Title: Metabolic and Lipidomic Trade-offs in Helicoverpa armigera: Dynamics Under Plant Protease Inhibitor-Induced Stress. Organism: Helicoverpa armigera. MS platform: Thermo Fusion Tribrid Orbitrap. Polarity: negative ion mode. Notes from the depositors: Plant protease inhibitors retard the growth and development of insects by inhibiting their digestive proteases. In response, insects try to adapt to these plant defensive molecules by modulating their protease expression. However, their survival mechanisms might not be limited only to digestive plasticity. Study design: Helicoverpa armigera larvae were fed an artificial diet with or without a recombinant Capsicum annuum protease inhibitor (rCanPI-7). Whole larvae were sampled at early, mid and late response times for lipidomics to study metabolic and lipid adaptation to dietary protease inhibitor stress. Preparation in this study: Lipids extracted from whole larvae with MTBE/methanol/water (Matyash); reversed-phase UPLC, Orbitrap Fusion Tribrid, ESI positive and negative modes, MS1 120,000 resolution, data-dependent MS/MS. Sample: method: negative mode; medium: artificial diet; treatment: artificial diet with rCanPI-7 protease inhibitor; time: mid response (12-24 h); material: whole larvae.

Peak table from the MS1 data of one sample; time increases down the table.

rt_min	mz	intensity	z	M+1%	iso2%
7.68	723.554	4.9e4	1	45	-
7.68	775.534	1.7e4	-	-	-
7.68	560.334	1.6e4	-	-	-
7.68	628.322	1.2e4	-	-	-
7.68	930.569	1.1e4	-	-	-
7.68	593.469	9.8e3	-	-	-
7.71	737.522	3.8e4	1	53	-
7.71	645.285	1.8e4	-	-	-
7.71	713.273	1.8e4	-	-	-
7.71	781.261	1.3e4	-	-	-
7.71	699.470	1.3e4	-	-	-
7.74	1009.662	9.2e4	1	63	22
7.74	987.680	7.6e4	1	76	26
7.74	766.290	6.8e4	-	-	-
7.74	619.283	6.5e4	1	31	-
7.74	687.270	6.0e4	1	34	-
7.74	1077.649	4.4e4	1	69	27
7.74	595.293	3.2e4	-	-	-
7.74	691.282	2.5e4	-	-	-
7.74	759.270	2.1e4	1	42	-
7.74	577.298	2.0e4	-	-	-
7.74	824.249	1.5e4	-	-	-
7.74	1135.608	1.5e4	-	-	-
7.74	825.242	1.4e4	-	-	-
7.74	741.369	1.4e4	-	-	-
7.74	714.290	1.1e4	-	-	-
7.74	490.099	1.0e4	-	-	-
7.74	327.291	9.8e3	-	-	-
7.74	369.174	9.6e3	-	-	-
7.74	685.263	9.6e3	-	-	-
7.77	553.321	5.4e4	1	39	-
7.77	493.358	4.6e4	-	-	-
7.77	1145.637	3.6e4	1	59	30
7.77	827.258	2.2e4	-	-	-
7.77	663.281	1.2e4	-	-	-
7.77	849.248	1.1e4	-	-	-
7.80	623.295	1.9e4	1	35	-
7.80	397.333	1.8e4	-	-	-
7.80	493.371	1.5e4	-	-	-
7.80	895.245	1.4e4	-	-	-
7.80	757.363	9.0e3	1	58	-
7.82	511.311	6.9e4	1	33	-
7.82	755.258	4.5e4	-	-	-
7.82	494.356	3.5e4	-	-	-
7.82	689.266	2.1e4	-	-	-
7.82	699.306	2.0e4	-	-	-
7.82	621.279	1.9e4	1	52	-
7.82	579.318	1.9e4	-	-	-
7.82	757.254	1.6e4	1	45	-
7.82	646.302	1.5e4	-	-	-
7.82	929.581	1.2e4	-	-	-
7.82	985.223	1.0e4	-	-	-
7.82	493.293	9.1e3	-	-	-
7.85	493.364	1.8e4	-	-	-
7.85	562.350	9.6e3	-	-	-
7.85	903.268	9.1e3	-	-	-
7.88	858.551	7.2e4	1	43	-
7.88	1037.236	3.1e4	-	-	-
7.88	891.233	2.7e4	-	-	-
7.88	1105.224	2.2e4	-	-	-
7.88	767.294	1.6e4	-	-	-
7.88	963.232	1.0e4	-	-	-
7.91	945.488	9.1e4	1	53	-
7.91	1014.479	2.6e4	-	-	-
7.94	977.601	7.3e4	1	52	20
7.94	655.422	5.2e4	1	36	-
7.94	836.567	3.9e4	1	48	16
7.94	671.297	2.4e4	-	-	-
7.94	701.428	2.3e4	1	52	-
7.94	543.384	2.1e4	1	30	-
7.94	1091.578	2.1e4	1	75	43
7.94	748.514	2.0e4	-	-	-
7.94	959.220	1.9e4	-	-	-
7.94	978.531	1.5e4	-	-	-
7.94	493.298	9.9e3	-	-	-
7.94	607.384	9.7e3	-	-	-
7.94	507.352	9.5e3	-	-	-
7.94	1046.518	8.9e3	-	-	-
7.97	703.368	7.1e4	1	50	-
7.97	826.468	5.2e4	1	60	15
7.97	752.488	4.1e4	1	55	-
7.97	967.572	3.5e4	1	55	42
7.97	910.544	2.4e4	1	58	-
7.97	970.252	2.0e4	-	-	-
7.97	539.432	1.8e4	1	44	-
7.97	908.528	1.6e4	1	49	-
7.97	569.479	1.3e4	-	-	-
7.97	461.385	9.6e3	-	-	-
7.97	994.591	9.2e3	-	-	-
8.00	901.262	7.5e4	1	43	-
8.00	578.314	5.5e4	-	-	-
8.00	587.433	1.9e4	1	41	-
8.00	1038.239	1.5e4	-	-	-
8.00	677.242	9.0e3	-	-	-
8.03	754.504	5.5e4	1	46	-
8.03	823.245	3.7e4	-	-	-
8.03	606.380	3.4e4	-	-	-
8.03	719.511	1.5e4	-	-	-
8.03	1027.207	1.5e4	-	-	-
8.06	969.249	4.8e4	-	-	-
8.06	615.406	4.4e4	1	31	-
8.06	595.496	3.8e4	1	40	-
8.06	509.340	1.7e4	-	-	-
8.06	631.470	1.6e4	1	40	-
8.06	729.383	1.6e4	1	54	-
8.06	853.488	1.3e4	-	-	-
8.06	585.475	1.1e4	-	-	-
8.06	892.237	1.1e4	-	-	-
8.06	582.362	9.9e3	-	-	-
8.06	1106.227	9.3e3	-	-	-
8.09	605.377	2.6e4	-	-	-
8.09	705.532	2.5e4	-	-	-
8.12	563.340	2.4e4	1	33	-
8.12	1095.195	1.4e4	-	-	-
8.15	437.306	5.1e4	1	29	-
8.18	657.486	1.6e4	1	61	-
8.18	1173.212	9.7e3	-	-	-
8.21	760.520	3.4e4	1	55	-
8.21	931.401	1.3e4	1	52	-
8.24	561.266	7.5e4	1	30	36
8.24	727.439	4.0e4	1	42	-
8.24	355.286	1.7e4	-	-	-
8.24	611.490	1.6e4	1	45	-
8.24	736.493	1.5e4	-	-	-
8.24	635.417	9.0e3	-	-	-
8.24	1163.182	8.9e3	-	-	-
8.27	659.451	7.0e4	-	-	-
8.27	863.414	2.2e4	1	46	-
8.27	364.878	1.4e4	-	-	-
8.27	505.375	1.1e4	-	-	-
8.27	497.347	9.8e3	-	-	-
8.30	582.881	4.9e4	1	11	-
8.30	860.848	2.5e4	-	-	-
8.30	683.501	2.3e4	1	44	-
8.30	718.856	2.0e4	-	-	-
8.30	362.941	1.8e4	-	-	-
8.30	605.888	1.8e4	-	-	-
8.30	570.837	1.6e4	-	-	-
8.30	813.487	1.5e4	1	42	-
8.30	709.490	1.4e4	-	-	-
8.30	609.393	1.2e4	-	-	-
8.30	593.406	1.1e4	-	-	-
8.30	928.836	9.8e3	-	-	-
8.30	1067.376	9.4e3	-	-	-
8.30	532.867	9.3e3	-	-	-
8.32	745.500	3.1e4	-	-	-
8.32	795.426	2.6e4	1	50	-
8.32	672.860	2.1e4	-	-	-
8.32	619.422	2.1e4	-	-	-
8.32	704.816	1.8e4	-	-	-
8.32	786.844	1.8e4	-	-	-
8.32	569.385	1.0e4	-	-	-
8.32	881.475	1.0e4	-	-	-
8.32	653.392	9.6e3	-	-	-
8.32	999.388	9.6e3	-	-	-
8.35	646.857	6.6e4	1	12	30
8.35	713.522	5.7e4	1	46	-
8.35	850.820	1.9e4	-	-	-
8.35	575.458	1.6e4	-	-	-
8.35	708.828	1.1e4	-	-	-
8.35	395.278	1.1e4	-	-	-
8.35	459.884	1.0e4	-	-	-
8.35	854.831	1.0e4	-	-	-
8.35	435.894	9.9e3	-	-	-
8.35	366.875	9.8e3	-	-	-
8.38	714.844	4.8e4	-	-	-
8.38	771.515	4.3e4	-	-	-
8.38	650.869	3.2e4	-	-	-
8.38	907.490	2.1e4	-	-	-
8.38	537.901	2.1e4	-	-	-
8.38	839.503	2.0e4	1	79	-
8.38	975.477	1.5e4	1	42	-
8.38	240.929	1.3e4	-	-	-
8.38	772.803	1.2e4	-	-	-
8.38	607.471	1.1e4	-	-	-
8.38	265.951	1.1e4	-	-	-
8.38	784.829	1.1e4	-	-	-
8.38	1043.464	9.9e3	-	-	-
8.38	918.807	9.9e3	-	-	-
8.38	662.830	9.6e3	-	-	-
8.38	464.879	9.0e3	-	-	-
8.41	500.853	2.4e4	-	-	-
8.41	432.865	2.2e4	-	-	-
8.41	740.847	1.4e4	-	-	-
8.41	643.480	9.3e3	-	-	-
8.41	1071.435	8.9e3	-	-	-
8.44	306.919	8.5e4	-	-	-
8.44	444.891	3.7e4	-	-	-
8.44	660.455	3.1e4	-	-	-
8.44	376.904	3.0e4	-	-	-
8.44	308.916	2.8e4	-	-	-
8.44	807.473	2.1e4	1	63	-
8.44	1149.451	2.0e4	1	56	-
8.44	595.435	1.7e4	1	45	-
8.44	659.526	1.6e4	1	45	-
8.44	322.914	1.3e4	-	-	-
8.44	498.915	9.7e3	-	-	-
8.44	428.962	9.2e3	-	-	-
8.47	238.932	4.3e4	-	-	-
8.47	1081.463	2.8e4	1	57	-
